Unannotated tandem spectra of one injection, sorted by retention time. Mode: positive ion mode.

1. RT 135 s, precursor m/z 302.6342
Top (60-100%): m/z 110.0381
Mid (5-25%): m/z 182.0588 / 136.0466 / 130.0219 / 123.0123 / 129.0761 / 236.0567 / 183.0913 / 193.9885 / 150.0325 / 176.0999 / 137.0512 / 147.0132 / 115.0159

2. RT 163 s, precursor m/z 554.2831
Top (60-100%): m/z 554.2800
High (25-60%): m/z 230.0906 / 213.1019
Mid (5-25%): m/z 116.0380 / 530.2650 / 293.0970 / 525.0090 / 136.0484 / 496.7532 / 120.0356 / 276.0765 / 299.1884 / 310.1780 / 401.2053

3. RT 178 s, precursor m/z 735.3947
Top (60-100%): m/z 433.1995 / 378.1331 / 735.3936 / 263.1275 / 514.2377 / 171.0496
High (25-60%): m/z 496.2085 / 118.0554 / 434.1927 / 203.0822 / 594.2142 / 201.1056 / 174.0374 / 457.2514

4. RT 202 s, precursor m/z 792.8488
Top (60-100%): m/z 229.1353
Mid (5-25%): m/z 136.0460 / 263.1246 / 699.2385 / 387.1464 / 231.1422 / 230.1425 / 560.2341 / 706.9689 / 422.7225 / 439.1800 / 228.7915 / 449.7287 / 442.7158

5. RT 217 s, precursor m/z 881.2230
Top (60-100%): m/z 279.1186
High (25-60%): m/z 878.4344 / 280.1208
Mid (5-25%): m/z 551.2890 / 661.3660 / 682.3613 / 214.0952 / 132.0705 / 432.1754 / 618.3232 / 603.8282 / 725.4502 / 274.0717 / 347.1825

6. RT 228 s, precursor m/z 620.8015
Top (60-100%): m/z 318.1662 / 187.1198 / 369.1865 / 86.0578 / 333.1617 / 602.8464 / 391.0799 / 511.7204 / 273.1541 / 120.0710 / 227.1103 / 232.1142
High (25-60%): m/z 241.1111 / 245.8980

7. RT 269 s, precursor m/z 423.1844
Top (60-100%): m/z 190.0257 / 172.0148
Mid (5-25%): m/z 349.1057 / 191.0282 / 163.0124 / 180.9711 / 259.0769 / 159.9753 / 322.0544 / 147.0880 / 150.0686 / 331.0884 / 110.0359 / 192.0358

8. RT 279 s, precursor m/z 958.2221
Top (60-100%): m/z 215.1196
Mid (5-25%): m/z 510.2157 / 329.1356 / 216.1261 / 272.0975 / 301.0278 / 215.0448 / 186.0518 / 471.2062 / 542.2437 / 629.2953 / 113.9542 / 572.2370 / 135.9792

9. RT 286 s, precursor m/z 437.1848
Top (60-100%): m/z 437.1830
Mid (5-25%): m/z 110.0421 / 121.0319 / 187.9304 / 239.0472 / 176.0365 / 167.0299 / 230.1346 / 229.0712 / 213.0318 / 80.9082 / 211.0255 / 339.2127 / 256.1506

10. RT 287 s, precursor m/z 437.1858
Top (60-100%): m/z 437.1837
Mid (5-25%): m/z 110.0378 / 107.0484 / 172.9296 / 274.1111 / 276.9062 / 315.0498 / 121.0597 / 337.0923 / 283.0670 / 323.0645 / 231.1007 / 276.0995 / 155.0815

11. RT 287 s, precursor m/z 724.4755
Top (60-100%): m/z 437.1855
High (25-60%): m/z 438.1874
Mid (5-25%): m/z 241.0853 / 439.1888 / 167.1609 / 406.1300 / 260.1241 / 484.2362 / 385.0763 / 155.0440 / 266.1094 / 624.0074 / 543.4983 / 412.1093

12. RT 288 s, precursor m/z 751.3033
Top (60-100%): m/z 437.1872
High (25-60%): m/z 184.0521
Mid (5-25%): m/z 438.1844 / 337.2565 / 337.0975 / 135.0878 / 187.1271 / 399.2961 / 336.1111 / 584.1868 / 335.1969 / 422.8038 / 732.4649 / 419.0026

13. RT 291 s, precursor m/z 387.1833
Top (60-100%): m/z 174.9908
High (25-60%): m/z 231.0600 / 227.0259 / 331.1234
Mid (5-25%): m/z 193.0062 / 275.0451 / 83.0102 / 141.0595 / 116.9668 / 129.0419 / 277.0551 / 148.0952 / 77.9078 / 185.0144

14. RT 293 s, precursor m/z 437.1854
Top (60-100%): m/z 437.1870
High (25-60%): m/z 303.1042
Mid (5-25%): m/z 304.1121 / 80.9046 / 303.1422 / 235.1045 / 184.0502 / 190.0264 / 139.1649 / 215.1144 / 162.0262 / 259.0832 / 265.0112 / 378.1328

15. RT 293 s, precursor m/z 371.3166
Top (60-100%): m/z 268.2477
High (25-60%): m/z 269.2493
Mid (5-25%): m/z 109.0701 / 95.0476 / 96.0545 / 270.1397 / 123.0483 / 268.2890 / 270.2541 / 249.0633 / 140.8683 / 193.1751 / 244.1430 / 254.2514

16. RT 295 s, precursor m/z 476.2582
Top (60-100%): m/z 119.0545
Mid (5-25%): m/z 135.0519 / 107.0533 / 84.9870 / 241.0310 / 91.0169 / 120.0567 / 217.1079 / 179.0115 / 153.0627 / 337.2494 / 273.9862 / 361.1293 / 163.0047

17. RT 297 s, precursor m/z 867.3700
Top (60-100%): m/z 453.1603
Mid (5-25%): m/z 454.1627 / 455.1626
Low (0-5%): m/z 437.1852 / 456.1729 / 438.1834

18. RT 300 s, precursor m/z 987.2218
Top (60-100%): m/z 358.1624
Mid (5-25%): m/z 609.3311 / 359.1603 / 638.3464 / 437.1866 / 341.1300 / 472.2567 / 625.4091 / 838.6401 / 438.1848 / 584.3432 / 471.2491 / 342.1401 / 184.9469

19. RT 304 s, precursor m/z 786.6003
Top (60-100%): m/z 184.0513
Mid (5-25%): m/z 185.0516 / 603.5243 / 605.5452 / 786.5992 / 437.1762 / 604.5305 / 517.3077 / 67.8795 / 92.9115 / 356.1447 / 331.0641 / 435.1810 / 560.1744

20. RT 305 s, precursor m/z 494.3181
Top (60-100%): m/z 184.0495
High (25-60%): m/z 437.1852
Mid (5-25%): m/z 104.0729 / 124.9671 / 186.0542 / 494.3132 / 438.1937 / 311.2426 / 185.0529 / 87.0616 / 109.0638 / 181.0079 / 157.9920 / 343.3591

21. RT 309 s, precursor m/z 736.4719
Top (60-100%): m/z 437.1855 / 184.0494
High (25-60%): m/z 438.1812
Mid (5-25%): m/z 325.1116 / 325.1527 / 184.0879 / 230.0621 / 563.4960 / 86.0574 / 319.2142 / 229.1042 / 497.2582 / 320.1648 / 325.1797

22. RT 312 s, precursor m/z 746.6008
Top (60-100%): m/z 184.0496
Mid (5-25%): m/z 316.3033 / 437.1805 / 746.5984 / 337.0923 / 185.0506 / 347.6644 / 183.9478 / 357.1378 / 453.1712 / 184.0180 / 560.4946 / 129.0668 / 172.2166

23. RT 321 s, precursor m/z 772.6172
Top (60-100%): m/z 184.0499
High (25-60%): m/z 185.0506
Mid (5-25%): m/z 339.2678 / 437.1894 / 152.1539 / 102.0207 / 459.2493 / 385.2639 / 772.6100 / 264.2707 / 500.3400 / 530.1599 / 327.1152 / 360.1290

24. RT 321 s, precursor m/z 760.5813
Top (60-100%): m/z 184.0495
High (25-60%): m/z 760.5806
Mid (5-25%): m/z 437.1818 / 184.0817 / 339.2788 / 438.1870 / 758.5655 / 579.5932 / 757.5404 / 437.2157 / 501.2831 / 366.1335 / 521.0857 / 157.1012

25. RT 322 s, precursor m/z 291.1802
Top (60-100%): m/z 249.1654 / 233.1357
High (25-60%): m/z 250.1696 / 217.1033
Mid (5-25%): m/z 203.0833 / 219.1160 / 234.1401 / 217.1367 / 203.1301 / 189.1058 / 249.2168 / 187.0891 / 91.0178 / 169.0325

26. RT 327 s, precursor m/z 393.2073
Top (60-100%): m/z 172.0136 / 190.0269
High (25-60%): m/z 319.1310
Mid (5-25%): m/z 337.1410 / 191.0299 / 132.0133 / 124.1026 / 173.0194 / 209.2530 / 293.7797 / 391.1311 / 158.1570 / 171.9479 / 152.1906

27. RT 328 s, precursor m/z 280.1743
Top (60-100%): m/z 224.1081
High (25-60%): m/z 195.0632 / 150.0620 / 280.1717 / 152.0775 / 196.0684
Mid (5-25%): m/z 225.1213 / 110.0598 / 109.0674 / 99.0616 / 149.8352 / 78.0044 / 111.0456 / 190.0568

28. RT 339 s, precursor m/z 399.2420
Top (60-100%): m/z 283.2471
Mid (5-25%): m/z 194.9979 / 123.0925 / 98.9517 / 306.1163 / 103.0215 / 104.0758 / 134.0386 / 124.9665 / 282.2653 / 231.8997 / 121.0414 / 160.9955 / 381.3467

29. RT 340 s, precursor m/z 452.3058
Top (60-100%): m/z 280.2835
High (25-60%): m/z 281.2910 / 298.2970 / 299.2989 / 452.3039
Mid (5-25%): m/z 353.2546 / 261.0135 / 300.3013 / 117.0530 / 275.1428 / 151.0499 / 157.1113 / 242.2644 / 97.9585

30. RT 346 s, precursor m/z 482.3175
Top (60-100%): m/z 341.2934
High (25-60%): m/z 342.2943 / 97.0649
Mid (5-25%): m/z 285.2629 / 480.5451 / 123.0837 / 480.5072 / 123.9876 / 337.0902 / 310.2940 / 132.0203 / 337.1328 / 219.0545 / 137.1061

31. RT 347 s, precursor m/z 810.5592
Top (60-100%): m/z 184.0490
Mid (5-25%): m/z 808.5860 / 146.9535 / 175.0725 / 751.5133 / 133.0586 / 207.9820 / 749.5040 / 204.0658 / 379.2744 / 754.5305
Low (0-5%): m/z 623.3033 / 339.2786 / 124.9638

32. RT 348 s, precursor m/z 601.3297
Top (60-100%): m/z 341.2910
High (25-60%): m/z 342.2991
Mid (5-25%): m/z 261.0165 / 127.1202 / 154.9843 / 285.2658 / 325.2733 / 127.0059 / 271.1931 / 317.1072 / 335.0626 / 98.9490 / 243.0137 / 349.9219

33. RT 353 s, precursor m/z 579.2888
Top (60-100%): m/z 301.1247
Mid (5-25%): m/z 302.1330 / 577.5131 / 227.1194 / 320.2229 / 320.1411 / 495.2347 / 440.2177 / 270.9048 / 181.1272 / 577.4119 / 368.2476 / 270.1691 / 300.1968

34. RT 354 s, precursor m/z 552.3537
Top (60-100%): m/z 552.3547
High (25-60%): m/z 184.0501
Mid (5-25%): m/z 185.0512 / 550.6122 / 127.0040 / 88.0073 / 365.2970 / 189.0541 / 375.2159 / 94.9739 / 128.0140 / 180.9667 / 207.9809 / 419.2185

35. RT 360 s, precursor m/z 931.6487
Top (60-100%): m/z 466.3208
High (25-60%): m/z 467.3220
Mid (5-25%): m/z 468.3294 / 568.2397 / 294.3037 / 653.5468 / 448.3075 / 488.3004 / 146.9505 / 511.2983 / 184.0476 / 366.8985 / 505.3015 / 341.2958

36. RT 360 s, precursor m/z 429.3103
Top (60-100%): m/z 429.3095
High (25-60%): m/z 171.1121
Mid (5-25%): m/z 87.8917 / 109.0680 / 325.7790 / 172.9297 / 98.0667 / 165.0652 / 133.0733 / 193.0619 / 156.1481 / 363.2558 / 390.0470 / 187.0158

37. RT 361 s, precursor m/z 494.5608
Top (60-100%): m/z 494.5594
Mid (5-25%): m/z 184.0464 / 270.2934 / 149.0769 / 141.0714 / 276.1527 / 139.0922 / 183.0510
Low (0-5%): m/z 258.1401 / 448.3891 / 103.0053 / 228.0734 / 320.3147 / 242.2704

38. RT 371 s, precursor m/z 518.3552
Top (60-100%): m/z 346.3339
High (25-60%): m/z 347.0087 / 84.0436 / 346.3905 / 112.9671 / 270.3071 / 444.3068 / 95.0476 / 184.0477 / 396.7780 / 404.2177 / 500.2557 / 274.0917 / 515.2529

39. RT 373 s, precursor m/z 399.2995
Top (60-100%): m/z 399.2994
High (25-60%): m/z 184.0559 / 311.2775
Mid (5-25%): m/z 299.2130 / 109.0702 / 123.0529 / 257.9775 / 255.9888 / 143.1289 / 283.1846 / 136.0907 / 185.0580 / 186.1198 / 122.0711

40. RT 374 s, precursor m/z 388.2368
Top (60-100%): m/z 388.2357 / 276.1054
High (25-60%): m/z 176.0804 / 121.0714 / 216.0805 / 328.2124 / 212.1060 / 125.0281 / 131.0576 / 194.0961
Mid (5-25%): m/z 149.0690 / 149.0956 / 148.0834 / 81.0301

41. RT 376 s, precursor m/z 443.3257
Top (60-100%): m/z 443.3257
Mid (5-25%): m/z 171.1131 / 102.0569 / 110.0818 / 325.2903 / 409.2412 / 194.0799 / 124.9637 / 214.1011 / 111.0080 / 199.1509 / 181.8291 / 326.2995 / 441.3239

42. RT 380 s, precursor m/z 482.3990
Top (60-100%): m/z 480.5435
High (25-60%): m/z 480.5076
Mid (5-25%): m/z 133.0541 / 356.0508 / 256.2504 / 308.3217 / 310.3007 / 225.0220 / 299.0481 / 447.3539 / 217.9788 / 119.0557 / 339.2896 / 89.0214

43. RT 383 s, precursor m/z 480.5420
Top (60-100%): m/z 480.5429
Mid (5-25%): m/z 256.2489 / 61.0497 / 149.1109 / 308.3115 / 220.1035 / 140.1142 / 478.3448 / 211.0459 / 195.1006 / 158.1247 / 254.2672 / 299.0890 / 241.2504

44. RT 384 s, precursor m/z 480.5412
Top (60-100%): m/z 480.5411
Mid (5-25%): m/z 228.2126 / 173.0581 / 216.1398 / 478.3795 / 460.4332 / 267.1521 / 276.1431 / 284.2764 / 390.0280 / 384.2857 / 388.2397 / 89.0179 / 228.2779

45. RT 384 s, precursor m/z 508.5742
Top (60-100%): m/z 508.5724
Mid (5-25%): m/z 256.2474 / 506.5574 / 449.2067 / 95.0555 / 184.0452 / 238.2308 / 161.0687 / 293.8826 / 148.9946 / 123.0463 / 382.4445 / 435.2565 / 219.1520

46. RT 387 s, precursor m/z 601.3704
Top (60-100%): m/z 323.1731
High (25-60%): m/z 267.1060 / 324.1764 / 527.2953 / 415.1696 / 175.1075
Mid (5-25%): m/z 119.0541 / 325.1836 / 205.0325 / 286.2995 / 357.3427 / 187.0810 / 192.1018 / 313.1920

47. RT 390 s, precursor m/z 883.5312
Top (60-100%): m/z 553.2506 / 184.0509
High (25-60%): m/z 554.2529 / 603.5278 / 283.0044
Mid (5-25%): m/z 494.5591 / 555.2794 / 627.5326 / 145.0788 / 517.2039 / 221.0335 / 246.1139 / 140.0389 / 446.1817

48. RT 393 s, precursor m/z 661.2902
Top (60-100%): m/z 659.2823
Mid (5-25%): m/z 661.2913 / 203.1551
Low (0-5%): m/z 658.6156 / 351.1986 / 133.0518 / 475.4187 / 83.0457 / 493.3875 / 80.9047 / 159.0938 / 552.3231 / 379.2743 / 183.0994

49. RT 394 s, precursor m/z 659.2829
Top (60-100%): m/z 659.2820
Mid (5-25%): m/z 583.2383 / 409.3899 / 134.9724 / 279.0799 / 154.8612 / 150.0738 / 79.0160 / 259.1504 / 624.4100 / 335.2116 / 657.6573 / 259.2624 / 292.1125

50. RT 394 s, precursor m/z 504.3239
Top (60-100%): m/z 504.3243
High (25-60%): m/z 444.2988 / 236.1075
Mid (5-25%): m/z 254.1197 / 190.1007 / 392.1927 / 197.0586 / 445.3058 / 332.1694 / 135.0496 / 162.1006 / 163.0856 / 393.1964 / 208.1095

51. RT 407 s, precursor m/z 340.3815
Top (60-100%): m/z 340.3828
Mid (5-25%): m/z 324.3126 / 253.0420 / 97.0316 / 338.3311 / 255.1050 / 105.0009 / 124.0828 / 231.0918 / 254.1374 / 229.9357 / 146.1129 / 163.0479 / 239.1212

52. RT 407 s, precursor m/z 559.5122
Top (60-100%): m/z 559.5128
Mid (5-25%): m/z 239.0714 / 239.1120 / 446.2403 / 253.0894 / 339.2459 / 450.2056 / 230.1378 / 221.1016 / 222.0682 / 227.0237 / 340.6902 / 172.1306 / 333.1729

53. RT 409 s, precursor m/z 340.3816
Top (60-100%): m/z 340.3829
Mid (5-25%): m/z 296.1381 / 324.3121 / 211.0692 / 106.0550 / 284.3065 / 77.0100 / 150.0351 / 256.2560 / 198.0919 / 260.1855 / 163.0492 / 188.0588 / 214.0810

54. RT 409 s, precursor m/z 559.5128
Top (60-100%): m/z 559.5134
High (25-60%): m/z 239.0757
Mid (5-25%): m/z 335.1174 / 446.2431 / 240.0779 / 277.0589 / 449.2116 / 166.2011 / 121.0734 / 238.0637 / 502.4014 / 535.7641 / 222.0725 / 556.4221

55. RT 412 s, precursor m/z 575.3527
Top (60-100%): m/z 575.3520
High (25-60%): m/z 463.2207 / 251.0744 / 515.3282
Mid (5-25%): m/z 205.0654 / 572.3932 / 291.0655 / 253.0888 / 252.0797 / 460.2534 / 403.1991 / 462.2790 / 465.2267 / 461.2498

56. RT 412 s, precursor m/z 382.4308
Top (60-100%): m/z 382.4308
Mid (5-25%): m/z 109.0673 / 186.1985 / 148.0834 / 258.1597 / 81.0301 / 95.0478 / 97.0827 / 106.0305 / 254.2677 / 322.2903 / 324.3101 / 231.9725 / 121.0057

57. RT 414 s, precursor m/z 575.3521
Top (60-100%): m/z 575.3501
Mid (5-25%): m/z 251.0766 / 463.2273 / 573.4137 / 403.1992 / 252.0800 / 291.0667 / 351.0901 / 515.3278 / 461.2915 / 269.0849 / 464.2287 / 572.3878 / 205.0613

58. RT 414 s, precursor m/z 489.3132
Top (60-100%): m/z 489.3116
High (25-60%): m/z 377.1843
Mid (5-25%): m/z 378.1835 / 265.0589 / 225.0542 / 318.3159 / 456.6912
Low (0-5%): m/z 111.0794 / 162.0341 / 267.8772 / 291.1488 / 377.2372 / 244.2459 / 314.0844

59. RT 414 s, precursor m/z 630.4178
Top (60-100%): m/z 269.0853 / 251.0739
High (25-60%): m/z 205.0632 / 308.1365 / 223.0795 / 325.1527 / 270.0875 / 396.2622
Mid (5-25%): m/z 233.0647 / 309.1369 / 572.3892 / 266.1929 / 290.1250 / 456.2873

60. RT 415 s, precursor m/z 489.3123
Top (60-100%): m/z 377.1855 / 489.3141
Mid (5-25%): m/z 229.1376 / 227.1856 / 119.0558 / 361.1864 / 283.0373 / 307.1027 / 197.0718 / 486.3272 / 337.0964 / 265.0486 / 245.1383 / 268.0545

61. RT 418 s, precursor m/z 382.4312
Top (60-100%): m/z 382.4315
Mid (5-25%): m/z 212.2176 / 186.0765 / 93.0287 / 113.0455 / 171.0968 / 148.0689 / 238.1112 / 121.0670 / 224.2050 / 324.3114 / 130.1264 / 125.1040 / 186.1945

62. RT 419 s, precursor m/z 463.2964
Top (60-100%): m/z 463.2974
Mid (5-25%): m/z 351.1667 / 242.2680 / 141.0269
Low (0-5%): m/z 214.2322 / 388.3256 / 375.1509 / 142.0296 / 240.2448 / 154.0242 / 295.0961 / 352.1670 / 353.7742 / 111.0353

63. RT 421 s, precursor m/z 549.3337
Top (60-100%): m/z 549.3327
High (25-60%): m/z 183.0406 / 161.0323 / 376.1792 / 378.1876 / 437.2045 / 165.0289 / 377.1864 / 546.3683 / 186.0598 / 489.3189 / 137.0258
Mid (5-25%): m/z 179.0473 / 547.4733

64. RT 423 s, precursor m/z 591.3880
Top (60-100%): m/z 591.3861
High (25-60%): m/z 479.2607
Mid (5-25%): m/z 478.2737 / 588.5488 / 124.0533 / 278.1524 / 328.3232 / 320.1392 / 367.1350 / 589.5533 / 282.2584 / 310.3014 / 480.2563 / 304.1367

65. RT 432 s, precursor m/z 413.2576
Top (60-100%): m/z 301.1254 / 413.2596 / 188.9913
High (25-60%): m/z 302.1295
Mid (5-25%): m/z 170.9803 / 322.9752 / 411.4357 / 125.0259 / 405.6775 / 372.3141 / 411.3671 / 121.0689 / 203.7675 / 410.4312

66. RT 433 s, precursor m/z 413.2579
Top (60-100%): m/z 413.2549 / 301.1266
High (25-60%): m/z 188.9921
Mid (5-25%): m/z 302.1274 / 123.0460 / 177.0773 / 372.1450 / 170.9781 / 411.4959 / 297.1627
Low (0-5%): m/z 105.0659 / 411.3104 / 410.4514 / 152.0605

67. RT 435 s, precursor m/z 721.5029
Top (60-100%): m/z 184.0509
Mid (5-25%): m/z 685.4318 / 663.4467 / 551.3195 / 607.3875 / 361.2635 / 79.0123 / 664.4770 / 93.0309 / 495.2618 / 542.4852 / 666.4853 / 185.0506 / 124.9702

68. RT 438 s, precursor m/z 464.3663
Top (60-100%): m/z 222.0921 / 148.0838 / 194.0910 / 166.0993 / 176.0800
High (25-60%): m/z 240.1044 / 212.1032 / 228.2104 / 82.9532 / 229.0443 / 93.0189 / 121.0678 / 111.0080 / 461.2690

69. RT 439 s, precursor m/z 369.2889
Top (60-100%): m/z 95.0476 / 99.0096 / 135.0880
High (25-60%): m/z 147.0870 / 221.0838 / 200.1145 / 97.0283 / 213.0900 / 352.3321 / 91.0140 / 93.0324 / 103.0235 / 215.1585 / 131.0556

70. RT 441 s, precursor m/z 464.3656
Top (60-100%): m/z 105.0499 / 268.0984 / 214.2003 / 412.0818 / 121.0691 / 242.2397 / 386.1975 / 228.2087 / 263.2346 / 134.9895 / 198.9716 / 403.3591 / 404.3459 / 213.1076

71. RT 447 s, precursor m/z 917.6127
Top (60-100%): m/z 527.2960 / 471.2324 / 415.1681
High (25-60%): m/z 581.2367 / 528.2992 / 637.2987 / 693.3586 / 675.3517 / 416.1734 / 619.2856 / 582.2358
Mid (5-25%): m/z 731.4091 / 472.2312 / 563.2216

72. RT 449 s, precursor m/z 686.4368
Top (60-100%): m/z 686.4351
Mid (5-25%): m/z 359.0146 / 429.0747 / 553.3328
Low (0-5%): m/z 184.0521 / 361.0042 / 497.2666 / 610.3923 / 149.0225 / 431.0896 / 609.3966 / 323.1435 / 583.7407 / 592.3601

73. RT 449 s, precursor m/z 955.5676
Top (60-100%): m/z 955.5728
Mid (5-25%): m/z 953.7323 / 296.1364 / 615.4961 / 619.5225 / 728.7744 / 294.1263 / 687.4432 / 603.5455 / 754.5577 / 766.5818 / 953.6788 / 717.8091 / 184.0476

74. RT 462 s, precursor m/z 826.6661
Top (60-100%): m/z 184.0502
Mid (5-25%): m/z 185.0549 / 264.2450 / 173.0576 / 185.7832 / 109.0804 / 548.8828 / 212.0809 / 824.6547 / 49.0651 / 65.9708 / 526.3351 / 207.0900 / 410.1662

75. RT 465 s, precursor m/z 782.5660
Top (60-100%): m/z 184.0506
Mid (5-25%): m/z 337.2569 / 95.0477 / 357.2188 / 185.0561 / 447.8632 / 478.3210 / 74.9228 / 169.1671 / 250.9244 / 135.0880 / 331.1295 / 440.2014 / 418.0677

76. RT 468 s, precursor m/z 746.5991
Top (60-100%): m/z 184.0495
Mid (5-25%): m/z 185.0522 / 542.8589 / 405.9457 / 361.2501 / 390.2524 / 217.1781 / 203.0954 / 339.2639 / 124.9680 / 385.2480 / 595.6346 / 744.5785 / 444.7925

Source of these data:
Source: Homo sapiens
Acquired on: maXis
Sample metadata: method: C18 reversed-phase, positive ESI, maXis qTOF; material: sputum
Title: Cross Sectional CF Sputum Samples
Repository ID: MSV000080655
